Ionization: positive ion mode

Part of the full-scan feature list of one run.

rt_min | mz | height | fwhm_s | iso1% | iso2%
15.83 | 700.652 | 3.4e1 | 4 | - | -
15.83 | 468.453 | 2.7e1 | 4 | - | -
15.83 | 422.333 | 2.0e1 | 4 | - | -
15.83 | 430.920 | 2.0e1 | 6 | - | -
15.83 | 507.471 | 1.9e1 | 5 | - | -
15.83 | 528.429 | 1.0e1 | 7 | - | -
15.84 | 577.539 | 5.3e1 | 4 | - | -
15.84 | 226.951 | 4.8e1 | 5 | - | -
15.84 | 680.676 | 4.0e1 | 11 | - | -
15.84 | 627.572 | 3.1e1 | 4 | - | -
15.84 | 383.276 | 2.6e1 | 6 | - | -
15.84 | 497.474 | 2.1e1 | 4 | - | -
15.84 | 533.490 | 1.7e1 | 6 | - | -
15.84 | 471.335 | 1.6e1 | 7 | - | -
15.84 | 717.697 | 1.5e1 | 4 | - | -
15.84 | 102.076 | 1.2e1 | 4 | - | -
15.85 | 539.530 | 5.7e1 | 7 | - | -
15.85 | 633.604 | 3.8e1 | 7 | - | -
15.85 | 103.957 | 2.6e1 | 9 | - | -
15.85 | 673.633 | 2.5e1 | 4 | - | -
15.85 | 115.962 | 2.1e1 | 3 | - | -
15.85 | 464.402 | 1.9e1 | 7 | - | -
15.85 | 136.021 | 1.5e1 | 8 | - | -
15.85 | 702.858 | 1.4e1 | 4 | - | -
15.86 | 593.569 | 5.3e1 | 5 | - | -
15.86 | 140.992 | 5.1e1 | 13 | - | -
15.86 | 615.558 | 2.8e1 | 3 | - | -
15.86 | 629.573 | 2.8e1 | 5 | - | -
15.86 | 599.546 | 2.6e1 | 7 | - | -
15.86 | 718.720 | 2.4e1 | 7 | - | -
15.86 | 698.659 | 2.3e1 | 4 | - | -
15.86 | 265.958 | 2.1e1 | 7 | - | -
15.86 | 701.672 | 1.7e1 | 5 | - | -
15.86 | 454.429 | 1.7e1 | 4 | - | -
15.86 | 566.879 | 1.2e1 | 5 | - | -
15.86 | 567.564 | 6.2e1 | 18 | - | -
15.86 | 605.574 | 5.7e1 | 7 | - | -
15.86 | 586.521 | 5.0e1 | 5 | - | -
15.86 | 692.695 | 4.7e1 | 12 | - | -
15.86 | 113.013 | 3.6e1 | 12 | - | -
15.86 | 430.912 | 2.2e1 | 4 | - | -
15.86 | 643.608 | 2.2e1 | 4 | - | -
15.86 | 100.960 | 1.0e1 | 5 | - | -
15.87 | 595.591 | 4.8e1 | 7 | - | -
15.87 | 561.506 | 3.2e1 | 3 | - | -
15.87 | 613.550 | 2.4e1 | 4 | - | -
15.87 | 679.691 | 2.3e1 | 8 | - | -
15.87 | 101.007 | 1.4e1 | 5 | - | -
15.88 | 660.628 | 5.7e1 | 4 | - | -
15.88 | 338.338 | 5.6e1 | 3 | - | -
15.88 | 581.582 | 5.1e1 | 8 | - | -
15.88 | 676.656 | 4.8e1 | 3 | - | -
15.88 | 584.603 | 3.6e1 | 5 | - | -
15.88 | 509.473 | 3.2e1 | 3 | - | -
15.88 | 362.918 | 1.7e1 | 3 | - | -
15.88 | 975.547 | 1.4e1 | 3 | - | -
15.88 | 938.574 | 1.4e1 | 6 | - | -
15.89 | 666.653 | 6.2e1 | 3 | - | -
15.89 | 674.639 | 5.0e1 | 5 | - | -
15.89 | 547.505 | 3.0e1 | 4 | - | -
15.89 | 542.442 | 1.3e1 | 3 | - | -
15.89 | 760.742 | 1.2e1 | 4 | - | -
15.90 | 601.539 | 5.1e1 | 4 | - | -
15.90 | 782.556 | 4.2e1 | 12 | - | -
15.90 | 535.503 | 3.6e1 | 11 | - | -
15.90 | 544.478 | 3.0e1 | 13 | - | -
15.90 | 671.618 | 2.4e1 | 9 | - | -
15.90 | 306.893 | 1.5e1 | 7 | - | -
15.91 | 674.651 | 5.6e1 | 8 | - | -
15.91 | 591.549 | 5.3e1 | 5 | - | -
15.91 | 586.533 | 4.9e1 | 5 | - | -
15.91 | 645.601 | 4.7e1 | 22 | - | -
15.91 | 684.644 | 4.4e1 | 5 | - | -
15.91 | 732.734 | 2.2e1 | 4 | - | -
15.91 | 138.973 | 1.5e1 | 5 | - | -
15.91 | 341.270 | 1.4e1 | 4 | - | -
15.91 | 690.663 | 4.6e1 | 5 | 67 | -
15.91 | 649.634 | 3.9e1 | 4 | - | -
15.91 | 146.976 | 3.5e1 | 4 | - | -
15.91 | 468.448 | 2.4e1 | 10 | - | -
15.91 | 115.965 | 1.6e1 | 11 | - | -
15.92 | 638.650 | 6.3e1 | 6 | - | -
15.92 | 628.577 | 5.0e1 | 8 | - | -
15.92 | 482.462 | 3.6e1 | 8 | - | -
15.92 | 514.522 | 2.5e1 | 4 | - | -
15.92 | 783.558 | 2.2e1 | 4 | - | -
15.93 | 600.536 | 4.9e1 | 4 | - | -
15.93 | 563.525 | 4.3e1 | 16 | - | -
15.93 | 704.699 | 3.7e1 | 3 | - | -
15.93 | 142.990 | 2.3e1 | 6 | - | -
15.93 | 543.564 | 1.7e1 | 8 | - | -
15.93 | 839.469 | 1.5e1 | 4 | - | -
15.94 | 551.527 | 5.3e1 | 11 | - | -
15.94 | 690.677 | 4.6e1 | 5 | - | -
15.94 | 549.522 | 3.8e1 | 5 | - | -
15.94 | 677.665 | 3.6e1 | 4 | - | -
15.94 | 615.556 | 2.6e1 | 7 | - | -
15.94 | 696.640 | 2.4e1 | 7 | - | -
15.94 | 641.569 | 1.9e1 | 7 | - | -
15.94 | 754.712 | 9.3e0 | 3 | - | -
15.95 | 664.660 | 6.4e1 | 17 | - | -
15.95 | 520.471 | 5.4e1 | 4 | - | -
15.95 | 642.594 | 5.2e1 | 17 | - | -
15.95 | 575.524 | 4.5e1 | 20 | - | -
15.95 | 603.555 | 4.4e1 | 8 | - | -
15.96 | 496.478 | 5.6e1 | 5 | - | -
15.96 | 383.304 | 4.1e1 | 5 | - | -
15.96 | 686.657 | 3.8e1 | 15 | - | -
15.96 | 527.527 | 3.1e1 | 10 | - | -
15.96 | 687.644 | 2.5e1 | 4 | - | -
15.96 | 504.448 | 2.5e1 | 14 | - | -
15.97 | 662.646 | 6.5e1 | 8 | - | -
15.97 | 623.614 | 5.7e1 | 16 | - | -
15.97 | 609.598 | 5.4e1 | 3 | - | -
15.97 | 656.592 | 4.7e1 | 14 | - | -
15.97 | 539.526 | 4.6e1 | 11 | - | -
15.97 | 441.315 | 4.0e1 | 7 | - | -
15.97 | 186.978 | 3.6e1 | 10 | - | -
15.97 | 515.389 | 1.2e1 | 5 | - | -
15.97 | 644.604 | 6.6e1 | 20 | 58 | -
15.97 | 658.622 | 6.0e1 | 19 | - | -
15.97 | 508.478 | 5.8e1 | 10 | - | -
15.97 | 814.519 | 5.4e1 | 5 | - | -
15.97 | 397.291 | 3.5e1 | 5 | - | -
15.97 | 362.928 | 2.3e1 | 4 | - | -
15.97 | 748.760 | 1.7e1 | 4 | - | -
15.98 | 614.555 | 5.7e1 | 12 | - | -
15.98 | 556.562 | 4.4e1 | 6 | - | -
15.98 | 583.601 | 4.3e1 | 5 | - | -
15.98 | 146.982 | 3.7e1 | 6 | - | -
15.98 | 702.683 | 3.6e1 | 2 | - | -
15.98 | 140.997 | 3.1e1 | 4 | - | -
15.98 | 407.327 | 2.9e1 | 8 | - | -
15.98 | 283.230 | 1.3e1 | 3 | - | -
15.99 | 226.950 | 6.7e1 | 8 | - | -
15.99 | 526.521 | 6.5e1 | 6 | - | -
15.99 | 338.342 | 5.4e1 | 13 | - | -
15.99 | 631.586 | 4.6e1 | 36 | - | -
15.99 | 484.478 | 3.8e1 | 4 | - | -
15.99 | 511.492 | 3.7e1 | 14 | - | -
15.99 | 541.550 | 3.6e1 | 8 | - | -
15.99 | 712.675 | 2.6e1 | 7 | - | -
16.00 | 534.496 | 6.6e1 | 11 | - | -
16.00 | 672.634 | 4.8e1 | 8 | - | -
16.00 | 629.569 | 3.2e1 | 10 | - | -
16.00 | 675.665 | 2.6e1 | 3 | - | -
16.00 | 714.676 | 2.3e1 | 5 | - | -
16.00 | 669.584 | 1.1e1 | 6 | - | -
16.01 | 617.565 | 4.5e1 | 10 | - | -
16.01 | 659.607 | 3.7e1 | 5 | - | -
16.01 | 643.591 | 3.0e1 | 8 | - | -
16.01 | 243.887 | 1.7e1 | 3 | - | -
16.02 | 619.589 | 5.7e1 | 13 | - | -
16.02 | 716.693 | 3.3e1 | 7 | - | -
16.02 | 535.489 | 2.8e1 | 4 | - | -
16.02 | 141.983 | 2.6e1 | 5 | - | -
16.02 | 619.441 | 1.1e1 | 5 | - | -
16.02 | 579.559 | 6.5e1 | 21 | - | -
16.02 | 567.560 | 6.4e1 | 17 | - | -
16.02 | 605.570 | 5.7e1 | 10 | - | -
16.02 | 595.590 | 5.6e1 | 4 | - | -
16.02 | 782.572 | 4.4e1 | 7 | - | -
16.02 | 572.511 | 4.2e1 | 5 | - | -
16.02 | 478.446 | 1.6e1 | 4 | - | -
16.02 | 861.462 | 1.5e1 | 6 | - | -
16.02 | 440.415 | 1.3e1 | 4 | - | -
16.03 | 676.655 | 5.6e1 | 4 | - | -
16.03 | 678.677 | 5.3e1 | 9 | - | -
16.03 | 496.474 | 5.0e1 | 8 | - | -
16.03 | 551.531 | 4.9e1 | 5 | - | -
16.03 | 637.640 | 4.6e1 | 13 | - | -
16.03 | 680.693 | 4.1e1 | 8 | - | -
16.03 | 559.498 | 2.6e1 | 5 | - | -
16.03 | 113.015 | 2.4e1 | 4 | - | -
16.03 | 186.981 | 2.1e1 | 5 | - | -
16.03 | 250.178 | 1.6e1 | 4 | - | -
16.03 | 110.016 | 1.3e1 | 4 | - | -
16.03 | 674.457 | 1.0e1 | 5 | - | -
16.04 | 597.610 | 4.5e1 | 8 | - | -
16.04 | 707.723 | 1.9e1 | 3 | - | -
16.04 | 430.427 | 9.1e0 | 3 | - | -
16.05 | 605.580 | 5.8e1 | 4 | - | -
16.05 | 689.669 | 3.2e1 | 5 | - | -
16.05 | 103.958 | 2.4e1 | 8 | - | -
16.05 | 456.453 | 1.6e1 | 7 | - | -
16.06 | 512.506 | 6.4e1 | 11 | - | -
16.06 | 633.602 | 5.0e1 | 9 | - | -
16.06 | 561.506 | 3.8e1 | 12 | - | -
16.06 | 558.486 | 3.4e1 | 12 | - | -
16.06 | 661.630 | 3.3e1 | 4 | - | -
16.06 | 112.515 | 2.6e1 | 9 | - | -
16.06 | 142.988 | 2.1e1 | 5 | - | -
16.07 | 674.642 | 5.7e1 | 4 | 62 | -
16.07 | 139.988 | 5.6e1 | 11 | - | -
16.07 | 113.011 | 2.3e1 | 4 | - | -
16.07 | 486.494 | 1.7e1 | 9 | - | -
16.08 | 658.610 | 5.5e1 | 3 | - | -
16.08 | 583.589 | 4.9e1 | 6 | - | -
16.08 | 541.534 | 4.2e1 | 4 | - | -
16.08 | 549.509 | 3.7e1 | 7 | - | -
